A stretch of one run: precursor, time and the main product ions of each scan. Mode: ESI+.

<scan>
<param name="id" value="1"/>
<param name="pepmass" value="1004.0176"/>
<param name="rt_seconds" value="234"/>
<moz>135.013 203.107 250.118 351.971 368.828 400.212 428.681 432.968 449.865 487.250 512.006 582.884 656.851 687.347 736.410 751.750 767.738 770.262 786.718 828.954 862.645 903.818 933.539 943.989 944.991 945.083 945.997 948.761</moz>
<I>11 12 11 14 15 9 10 10 14 12 11 10 12 13 10 13 10 14 13 17 12 13 10 100 30 13 10 12</I>
</scan>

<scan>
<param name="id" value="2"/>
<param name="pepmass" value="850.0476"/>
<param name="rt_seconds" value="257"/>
<moz>183.063 223.122 263.115 308.886 336.920 385.048 385.278 400.884 419.968 437.168 498.561 500.997 518.816 532.971 541.837 543.782 560.833 587.072 596.895 600.674 712.894 778.577 807.868 807.998 809.002 810.013 812.604 813.777</moz>
<I>12 16 10 10 13 10 10 15 12 10 10 13 15 15 13 12 10 10 10 10 11 10 15 100 35 20 13 12</I>
</scan>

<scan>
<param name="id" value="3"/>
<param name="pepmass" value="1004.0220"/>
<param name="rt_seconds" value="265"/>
<moz>80.950 83.018 88.107 195.038 231.093 325.962 374.169 502.760 600.104 613.319 627.340 632.744 714.762 749.849 777.817 839.703 857.590 872.787 874.696 891.556 921.993 943.652 943.992 944.797 944.984 945.122 945.992 1001.797</moz>
<I>13 15 13 15 11 9 14 13 9 11 11 10 9 9 13 13 10 9 9 9 13 12 100 9 28 12 14 11</I>
</scan>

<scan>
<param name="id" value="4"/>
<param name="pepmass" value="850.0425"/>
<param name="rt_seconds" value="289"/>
<moz>133.847 135.002 140.065 143.124 229.161 235.109 285.099 329.204 358.032 368.721 370.200 407.085 416.853 429.983 450.827 489.904 548.460 548.758 600.153 626.839 692.799 698.881 731.983 744.795 807.997 809.009 809.986 850.054</moz>
<I>11 18 12 11 12 10 12 13 10 12 10 11 15 11 13 10 10 12 14 15 11 10 10 16 100 29 13 15</I>
</scan>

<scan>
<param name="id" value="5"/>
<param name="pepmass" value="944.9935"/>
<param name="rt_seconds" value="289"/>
<moz>306.205 348.957 400.908 438.762 455.894 492.993 511.957 572.963 580.056 594.808 595.196 598.849 602.786 613.984 655.812 660.856 670.478 688.082 694.616 701.164 706.892 743.879 744.654 754.696 785.069 846.508 849.234 944.996</moz>
<I>34 40 32 33 26 30 34 27 35 25 25 37 25 29 25 32 55 29 25 25 28 28 26 28 26 28 27 100</I>
</scan>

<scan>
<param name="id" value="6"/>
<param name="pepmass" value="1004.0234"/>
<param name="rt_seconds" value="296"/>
<moz>82.945 86.092 88.072 89.104 96.079 110.053 135.001 148.956 162.075 231.036 244.096 261.850 288.121 365.374 574.316 576.891 591.816 630.931 679.044 687.759 698.735 829.429 854.979 863.410 922.060 940.989 943.993 944.992</moz>
<I>11 11 9 10 10 11 12 9 9 8 8 11 8 9 8 8 8 8 11 11 8 9 8 10 9 8 100 34</I>
</scan>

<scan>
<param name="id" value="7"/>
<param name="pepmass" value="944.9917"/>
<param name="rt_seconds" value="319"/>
<moz>181.898 181.951 203.068 208.064 317.218 360.039 427.978 454.177 508.778 554.328 610.689 623.047 623.334 624.804 637.685 660.750 663.701 663.860 669.758 675.057 711.652 737.944 750.672 781.848 788.834 877.839 942.460 944.992</moz>
<I>31 35 32 38 30 30 30 26 40 27 30 26 32 28 42 30 37 26 26 26 27 37 30 33 38 33 27 100</I>
</scan>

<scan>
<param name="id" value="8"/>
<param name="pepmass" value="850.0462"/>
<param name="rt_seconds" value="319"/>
<moz>154.888 218.864 286.878 308.855 351.156 355.063 363.814 366.085 431.047 442.923 454.092 464.229 483.747 524.988 526.935 543.013 559.290 584.974 693.804 697.007 807.998 808.162 808.795 808.986 809.035 809.997 810.130 850.054</moz>
<I>13 16 11 9 12 10 10 13 10 9 10 14 10 11 10 14 14 9 12 10 100 11 10 12 13 12 10 12</I>
</scan>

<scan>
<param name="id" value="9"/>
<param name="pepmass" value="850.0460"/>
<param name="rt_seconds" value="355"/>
<moz>106.102 107.965 119.082 135.007 135.080 184.073 191.190 200.146 297.105 370.127 415.217 437.192 437.276 438.196 439.208 440.967 454.952 514.997 542.165 593.142 593.713 665.848 671.605 701.048 753.097 800.089 808.005 830.025</moz>
<I>10 12 20 11 12 14 13 12 12 12 24 100 17 38 10 10 10 10 12 11 11 11 11 10 10 13 50 11</I>
</scan>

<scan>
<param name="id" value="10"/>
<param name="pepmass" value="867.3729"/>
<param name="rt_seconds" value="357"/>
<moz>168.040 268.906 282.865 339.351 390.120 391.861 412.255 437.192 439.199 453.168 453.239 454.168 455.166 456.182 456.990 528.236 567.813 585.787 585.989 603.538 606.555 628.746 641.017 659.023 681.725 684.619 690.734 864.716</moz>
<I>9 10 10 9 10 9 9 10 11 100 15 54 11 10 9 11 10 15 10 11 10 14 9 11 10 11 9 11</I>
</scan>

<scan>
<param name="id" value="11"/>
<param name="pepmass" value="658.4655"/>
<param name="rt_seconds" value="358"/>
<moz>99.040 135.078 162.049 189.947 204.089 209.825 242.298 244.262 244.308 245.265 259.075 289.016 298.199 311.733 317.101 351.036 374.100 390.913 414.924 415.207 437.189 438.194 511.301 515.111 521.149 543.122 564.148 565.834</moz>
<I>7 5 7 7 7 6 6 100 9 41 9 5 6 5 6 7 6 7 6 6 20 11 5 6 6 7 6 6</I>
</scan>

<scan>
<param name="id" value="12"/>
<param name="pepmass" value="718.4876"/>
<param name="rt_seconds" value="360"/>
<moz>91.053 125.968 133.064 172.032 184.075 204.904 217.889 234.938 256.262 257.268 270.787 304.284 304.346 305.287 307.285 379.169 396.835 437.190 438.203 453.169 467.133 485.282 513.114 521.010 576.514 577.540 578.520 604.158</moz>
<I>6 4 5 4 8 4 5 4 4 4 4 100 6 15 6 4 4 11 6 4 4 4 4 5 5 4 4 4</I>
</scan>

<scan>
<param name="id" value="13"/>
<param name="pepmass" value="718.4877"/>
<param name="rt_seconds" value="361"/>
<moz>101.020 114.057 184.073 197.981 232.995 246.091 261.072 265.802 284.073 301.124 303.308 304.284 304.347 305.287 307.253 331.216 342.982 412.191 437.192 438.193 445.248 489.148 575.497 576.533 577.525</moz>
<I>4 4 4 5 4 3 3 4 4 3 3 100 3 22 4 3 3 3 23 6 5 3 4 4 6</I>
</scan>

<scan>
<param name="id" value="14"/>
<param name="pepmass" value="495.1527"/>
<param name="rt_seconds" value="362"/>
<moz>97.990 124.990 135.122 161.096 166.103 231.018 248.144 249.047 266.966 268.046 277.080 288.935 302.204 303.123 305.124 313.107 322.065 353.274 374.130 394.897 418.031 432.071 437.031 437.195 437.285 438.198 438.269 439.207</moz>
<I>11 7 9 6 6 6 6 6 6 5 6 7 6 9 9 7 9 7 6 8 7 6 10 100 5 18 10 6</I>
</scan>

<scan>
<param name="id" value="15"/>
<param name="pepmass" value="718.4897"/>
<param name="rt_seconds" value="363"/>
<moz>106.926 119.088 133.983 184.083 202.105 239.238 256.251 282.270 304.285 305.285 307.114 318.937 323.079 354.961 358.912 364.948 369.236 376.190 407.201 437.193 438.196 467.129 525.480 565.172 575.502 577.514 578.521 630.211</moz>
<I>6 6 8 6 8 9 6 8 100 41 6 6 6 6 8 7 6 7 6 25 22 6 6 6 6 6 8 7</I>
</scan>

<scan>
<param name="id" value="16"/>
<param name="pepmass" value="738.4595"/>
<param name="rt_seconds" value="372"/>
<moz>124.997 184.076 185.077 186.077 196.853 207.992 252.933 319.158 323.155 323.215 340.957 347.177 349.202 357.159 419.316 437.190 438.196 453.156 490.142 515.981 579.113 622.009 625.301 635.096 654.179 705.730 736.540 738.456</moz>
<I>10 13 22 10 10 12 11 10 10 10 11 19 15 9 9 100 45 11 12 10 11 9 10 11 9 9 11 11</I>
</scan>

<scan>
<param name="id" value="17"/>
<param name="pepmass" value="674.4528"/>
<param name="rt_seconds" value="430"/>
<moz>87.047 105.080 119.083 130.059 133.085 135.080 178.883 242.285 242.763 243.288 245.038 268.890 379.192 419.178 433.179 433.190 443.212 450.131 454.740 457.159 502.965 517.229 525.658 538.483 558.162 586.095 595.405 672.461</moz>
<I>16 12 11 10 14 14 10 100 8 13 9 9 12 8 11 10 12 8 9 11 10 9 11 11 11 9 9 9</I>
</scan>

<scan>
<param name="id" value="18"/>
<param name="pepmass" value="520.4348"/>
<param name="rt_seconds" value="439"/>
<moz>99.005 149.021 170.957 184.072 184.977 213.103 229.194 234.116 239.088 242.193 242.284 243.287 245.122 283.326 301.143 334.185 345.272 347.003 349.024 349.228 406.139 414.045 447.427 460.297 463.202 483.978 503.313 506.319</moz>
<I>10 9 9 10 9 10 9 9 7 7 100 32 9 7 10 11 9 8 9 7 12 7 9 9 6 12 8 7</I>
</scan>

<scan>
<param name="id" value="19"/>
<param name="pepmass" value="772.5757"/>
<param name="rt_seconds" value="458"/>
<moz>117.094 121.105 157.122 157.142 161.132 164.009 184.074 264.274 268.951 274.921 328.033 329.244 340.993 341.324 346.333 361.277 361.931 421.044 431.002 531.398 578.520 579.558 627.535 628.546 682.374 727.478 729.554 770.602</moz>
<I>18 14 14 12 14 18 100 12 10 13 10 11 11 12 11 16 10 11 12 10 18 10 13 10 14 11 15 13</I>
</scan>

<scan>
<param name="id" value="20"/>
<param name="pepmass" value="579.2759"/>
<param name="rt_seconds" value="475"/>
<moz>110.059 119.084 144.055 199.068 222.132 239.235 309.680 323.380 341.857 363.309 366.940 382.987 395.359 437.199 439.424 476.407 479.693 483.244 497.945 501.397 531.663 561.263 563.034 572.440 576.426 577.426 577.555 579.274</moz>
<I>10 14 12 8 11 9 7 7 7 10 10 11 7 8 7 9 6 8 7 13 7 14 10 7 12 8 7 100</I>
</scan>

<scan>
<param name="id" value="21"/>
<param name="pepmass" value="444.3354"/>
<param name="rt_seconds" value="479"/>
<moz>120.097 123.064 180.955 197.126 236.220 261.120 264.265 270.842 310.282 323.301 355.437 359.248 371.708 376.117 384.323 388.241 397.184 402.837 441.147 442.241 444.336</moz>
<I>13 15 19 16 13 16 16 14 16 18 18 10 11 14 12 12 16 15 9 21 100</I>
</scan>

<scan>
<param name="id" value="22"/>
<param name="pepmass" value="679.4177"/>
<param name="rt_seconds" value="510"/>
<moz>100.073 101.060 184.077 207.207 229.989 232.140 239.238 250.174 264.274 265.270 268.121 309.190 321.238 325.194 326.192 349.232 353.274 367.199 378.340 380.245 388.978 435.192 473.262 555.277 663.444 676.104 677.409 679.417</moz>
<I>9 8 17 10 8 11 9 8 11 10 17 11 10 9 10 9 10 8 9 8 9 11 9 9 9 9 12 100</I>
</scan>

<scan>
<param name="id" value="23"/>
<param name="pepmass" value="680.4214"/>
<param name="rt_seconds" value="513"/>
<moz>95.084 123.078 128.957 136.958 184.072 185.075 204.091 209.054 242.280 255.151 264.261 267.155 282.275 311.294 321.242 323.169 326.260 337.106 353.274 358.167 434.189 473.141 518.993 529.319 577.387 607.387 668.682 680.414</moz>
<I>34 22 36 28 35 22 51 46 30 34 26 22 22 33 22 28 36 30 23 22 35 26 23 24 35 24 28 100</I>
</scan>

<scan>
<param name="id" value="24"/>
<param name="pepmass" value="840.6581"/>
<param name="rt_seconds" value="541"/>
<moz>101.062 109.100 134.930 138.865 184.072 185.076 264.268 282.273 302.799 305.975 339.300 577.518 578.531 579.532 628.256 642.600 655.674 656.596 657.589 659.601 693.667 757.543 776.797 778.597 780.583 781.474 782.570 783.566</moz>
<I>11 10 10 9 100 28 21 10 13 9 9 9 12 14 10 9 9 15 13 11 10 11 11 23 15 10 21 20</I>
</scan>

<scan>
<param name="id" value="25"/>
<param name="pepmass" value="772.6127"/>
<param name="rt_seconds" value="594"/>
<moz>89.057 101.074 124.999 133.083 146.981 147.114 164.009 175.132 177.113 183.210 184.074 185.073 186.082 195.001 233.178 247.118 255.322 337.274 488.001 599.500 628.538 631.566 632.572 661.614 702.480 755.600 769.583 772.619</moz>
<I>6 7 8 15 10 6 6 6 8 6 100 10 6 6 9 6 6 6 6 8 10 7 10 7 6 8 9 6</I>
</scan>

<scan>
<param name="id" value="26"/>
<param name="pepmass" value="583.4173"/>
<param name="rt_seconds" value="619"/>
<moz>150.130 163.083 174.108 188.187 189.050 223.167 225.074 250.177 254.288 255.221 256.232 271.222 281.294 282.282 283.309 299.307 311.291 318.185 329.161 335.255 349.087 426.478 492.550 520.570 535.530 538.376 580.276 581.632</moz>
<I>86 82 69 68 100 83 78 92 94 88 82 78 66 65 83 72 69 69 65 78 77 85 75 66 74 72 69 69</I>
</scan>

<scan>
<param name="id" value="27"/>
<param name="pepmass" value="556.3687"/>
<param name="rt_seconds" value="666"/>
<moz>89.061 95.084 127.090 150.040 158.962 176.063 203.121 205.104 226.969 234.067 265.063 281.292 283.273 290.942 316.270 327.191 327.220 387.008 402.705 418.771 458.265 463.125 469.004 499.423 553.635 554.196 554.248 554.572</moz>
<I>88 76 71 100 59 62 65 54 88 53 58 88 47 50 58 59 58 64 59 69 73 83 56 51 71 47 47 96</I>
</scan>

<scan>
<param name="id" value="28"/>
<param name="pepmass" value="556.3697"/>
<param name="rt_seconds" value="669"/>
<moz>111.067 132.114 132.988 133.085 135.002 147.007 177.111 215.020 225.062 226.946 239.023 241.201 255.228 257.229 264.277 283.266 327.194 341.100 371.099 371.172 403.068 446.087 472.580 495.220 513.384 553.574 554.463 554.571</moz>
<I>94 70 86 100 62 53 58 90 64 75 69 52 60 53 51 84 51 60 51 57 72 59 54 59 60 51 60 75</I>
</scan>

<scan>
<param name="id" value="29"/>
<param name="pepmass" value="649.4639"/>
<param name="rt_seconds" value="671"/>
<moz>105.066 132.984 149.053 173.996 177.053 213.082 221.134 222.980 252.282 254.082 264.267 265.272 282.276 292.120 312.084 347.171 387.188 441.293 521.255 536.346 588.527 646.489 646.625 647.381 647.455 647.551 647.619 649.467</moz>
<I>10 11 11 13 12 16 11 10 12 10 100 23 11 12 10 11 10 22 11 11 10 11 15 12 48 14 26 42</I>
</scan>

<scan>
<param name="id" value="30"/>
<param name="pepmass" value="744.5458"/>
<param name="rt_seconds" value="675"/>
<moz>88.928 91.049 146.985 184.072 185.072 187.075 191.102 214.233 227.131 233.076 251.093 252.093 263.147 269.101 271.101 273.199 277.110 311.109 394.979 498.148 603.538 604.536 605.543 606.552 632.413 687.495 742.515 744.544</moz>
<I>12 12 12 47 13 17 12 13 15 18 67 14 12 100 19 13 12 15 14 15 16 18 13 17 15 17 20 38</I>
</scan>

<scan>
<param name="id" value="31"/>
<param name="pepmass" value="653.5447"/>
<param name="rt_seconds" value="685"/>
<moz>94.900 161.060 162.862 176.065 179.070 189.058 192.136 197.078 202.054 207.066 208.075 216.936 225.075 233.186 244.087 264.121 264.268 265.126 265.270 267.177 282.131 283.138 321.288 355.216 376.309 421.227 485.238 649.570</moz>
<I>8 15 7 8 22 7 11 6 7 46 8 7 100 6 6 32 19 14 6 6 6 6 6 14 6 7 6 12</I>
</scan>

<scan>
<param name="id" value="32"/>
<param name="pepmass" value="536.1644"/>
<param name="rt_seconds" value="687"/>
<moz>137.986 147.067 149.043 150.047 177.016 221.087 224.058 225.043 239.099 252.130 264.270 281.049 282.051 282.276 283.281 286.066 299.060 299.303 300.063 301.064 325.001 326.967 341.008 342.062 344.973 345.977 415.040 417.030</moz>
<I>12 19 17 16 11 13 11 11 14 11 30 46 11 100 22 12 52 32 33 17 11 12 22 11 18 11 22 14</I>
</scan>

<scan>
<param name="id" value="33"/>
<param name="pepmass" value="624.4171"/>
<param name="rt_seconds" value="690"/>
<moz>115.076 117.090 165.108 232.995 233.179 264.267 277.736 296.269 298.168 331.223 382.295 384.405 391.122 400.093 439.201 493.135 495.265 495.367 496.272 497.274 548.479 551.325 552.329 552.793 561.370 607.389 608.402 621.440</moz>
<I>11 9 9 9 11 12 9 9 9 10 12 9 10 10 22 9 100 9 19 16 9 41 34 11 10 22 17 9</I>
</scan>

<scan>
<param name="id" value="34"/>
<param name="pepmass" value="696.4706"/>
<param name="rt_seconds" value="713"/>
<moz>87.041 114.125 124.096 145.087 170.030 175.141 226.946 283.262 305.003 315.976 363.171 420.228 452.652 455.195 456.210 491.917 511.255 512.261 567.320 568.333 623.385 624.393 624.443 625.383 628.979 645.368 693.467 694.628</moz>
<I>22 13 15 13 11 15 21 14 13 12 18 12 13 26 17 13 39 13 46 15 100 26 16 23 12 13 15 31</I>
</scan>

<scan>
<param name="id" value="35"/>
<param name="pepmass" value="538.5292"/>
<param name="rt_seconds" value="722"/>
<moz>81.068 134.997 147.009 150.979 161.018 164.077 173.097 184.887 190.924 202.960 209.063 240.226 257.194 263.854 264.272 268.942 280.270 281.297 281.726 282.279 282.322 283.281 295.166 299.305 318.792 343.225 416.058 520.520</moz>
<I>15 15 14 13 14 13 15 12 13 14 13 14 16 15 21 12 13 22 16 100 21 18 12 13 15 13 14 12</I>
</scan>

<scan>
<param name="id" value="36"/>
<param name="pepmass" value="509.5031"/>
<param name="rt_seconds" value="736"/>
<moz>104.007 135.002 182.893 190.013 213.161 225.228 226.215 236.993 253.263 254.250 255.250 271.269 281.288 282.277 283.199 283.277 284.282 295.165 299.301 300.038 309.337 310.346 321.170 325.094 414.944 469.206 507.232 507.263</moz>
<I>13 10 13 11 11 10 10 10 23 30 21 18 9 100 14 18 12 11 10 10 12 9 10 10 11 10 14 9</I>
</scan>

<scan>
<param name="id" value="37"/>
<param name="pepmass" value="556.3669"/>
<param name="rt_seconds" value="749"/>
<moz>88.053 95.047 99.080 135.104 145.085 177.118 205.109 206.113 215.160 216.913 226.955 236.048 236.904 242.298 265.167 276.208 291.176 328.203 352.905 353.166 371.227 375.901 541.379 541.541 545.429 553.452 554.424 554.566</moz>
<I>47 51 52 53 86 52 48 53 45 45 47 47 51 47 59 45 59 45 49 48 47 49 47 52 49 61 100 72</I>
</scan>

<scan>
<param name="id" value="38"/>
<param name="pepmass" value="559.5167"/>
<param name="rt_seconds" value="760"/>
<moz>80.944 85.923 87.041 135.106 162.997 209.152 226.951 237.113 249.006 255.240 257.137 267.243 286.164 289.158 313.213 322.355 349.233 374.123 469.392 515.319 519.977 535.558 538.110 541.549 556.574 557.370 557.567 559.514</moz>
<I>16 13 12 12 11 11 31 9 9 11 15 8 18 15 7 9 11 6 11 14 9 12 7 18 33 8 9 100</I>
</scan>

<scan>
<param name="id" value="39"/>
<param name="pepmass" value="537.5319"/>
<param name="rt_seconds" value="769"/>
<moz>108.085 121.099 124.085 162.054 175.950 184.980 190.016 213.121 241.965 254.241 256.261 263.022 264.271 265.273 270.954 281.298 282.279 283.281 284.286 299.300 306.133 312.341 332.266 377.186 378.167 405.091 520.548 534.330</moz>
<I>13 16 17 13 13 11 11 12 14 12 16 14 100 23 12 11 91 35 19 28 12 13 11 13 15 14 14 13</I>
</scan>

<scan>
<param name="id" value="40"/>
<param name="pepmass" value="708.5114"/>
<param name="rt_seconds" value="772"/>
<moz>181.116 184.081 210.050 225.188 235.051 287.268 325.930 333.198 439.192 440.215 465.138 495.266 496.277 497.262 510.562 551.331 552.023 552.328 580.981 607.389 608.394 630.582 663.454 664.461 665.460 691.591 705.507 706.536</moz>
<I>9 8 11 11 9 13 10 10 9 11 11 49 21 10 18 100 11 34 9 72 50 9 87 44 16 9 11 10</I>
</scan>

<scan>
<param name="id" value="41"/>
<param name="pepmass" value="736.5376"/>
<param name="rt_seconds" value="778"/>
<moz>87.041 89.057 117.098 164.006 175.133 184.072 185.075 186.074 186.125 200.115 219.120 229.148 247.112 311.301 423.515 455.198 552.342 577.526 592.401 607.411 608.392 612.409 663.448 672.614 674.601 675.640 697.747 702.607</moz>
<I>19 16 21 16 12 100 18 13 19 14 17 18 11 13 13 18 12 13 14 15 14 13 15 14 24 16 14 17</I>
</scan>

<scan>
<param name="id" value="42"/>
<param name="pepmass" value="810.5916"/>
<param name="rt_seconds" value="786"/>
<moz>87.043 92.115 100.048 125.137 144.078 144.146 146.982 147.054 148.089 149.087 150.099 151.090 175.130 184.073 205.123 208.001 218.916 233.192 508.273 511.008 604.539 625.525 630.625 680.951 749.502 750.491 752.518 808.577</moz>
<I>18 12 12 11 24 11 32 22 20 12 42 13 14 100 12 20 11 11 12 12 12 20 18 12 30 17 13 34</I>
</scan>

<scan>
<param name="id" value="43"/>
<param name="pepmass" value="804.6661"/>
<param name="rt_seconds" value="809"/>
<moz>88.937 90.974 163.032 184.073 185.077 186.085 302.933 368.354 412.206 433.137 481.942 490.793 524.313 597.020 612.703 616.740 619.047 619.557 626.682 629.687 645.715 654.773 659.619 661.610 687.633 701.611 728.630 768.453</moz>
<I>15 11 11 100 18 11 10 11 9 8 8 9 9 8 9 8 11 9 8 10 10 9 8 9 10 8 11 9</I>
</scan>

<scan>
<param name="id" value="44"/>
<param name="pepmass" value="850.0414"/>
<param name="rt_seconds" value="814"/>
<moz>184.075 210.084 271.988 315.973 355.058 432.790 477.336 493.112 528.834 529.049 544.310 565.691 616.024 634.790 661.101 675.960 692.662 699.995 709.615 715.202 733.596 758.791 802.761 807.997 808.155 809.008 810.015 846.802</moz>
<I>8 11 12 9 10 7 9 8 9 10 9 7 9 8 9 8 10 7 7 12 10 7 8 100 7 17 8 11</I>
</scan>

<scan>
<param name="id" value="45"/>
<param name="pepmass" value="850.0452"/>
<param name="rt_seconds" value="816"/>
<moz>140.067 220.930 230.888 257.024 295.103 319.939 345.948 380.900 430.877 464.807 523.140 527.080 530.678 531.736 546.700 552.675 624.912 632.793 664.745 675.742 675.980 718.587 759.634 761.822 762.574 808.003 809.016 848.399</moz>
<I>14 14 28 14 12 14 14 10 10 13 11 11 11 11 16 12 11 10 14 11 18 11 14 12 11 100 28 16</I>
</scan>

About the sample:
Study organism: Homo sapiens
Acquired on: maXis
Preparation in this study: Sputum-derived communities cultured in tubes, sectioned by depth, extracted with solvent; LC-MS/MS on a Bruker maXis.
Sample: treatment: tobramycin; material: sputum culture section
Dataset: 3D WinCF Tubes
Accession: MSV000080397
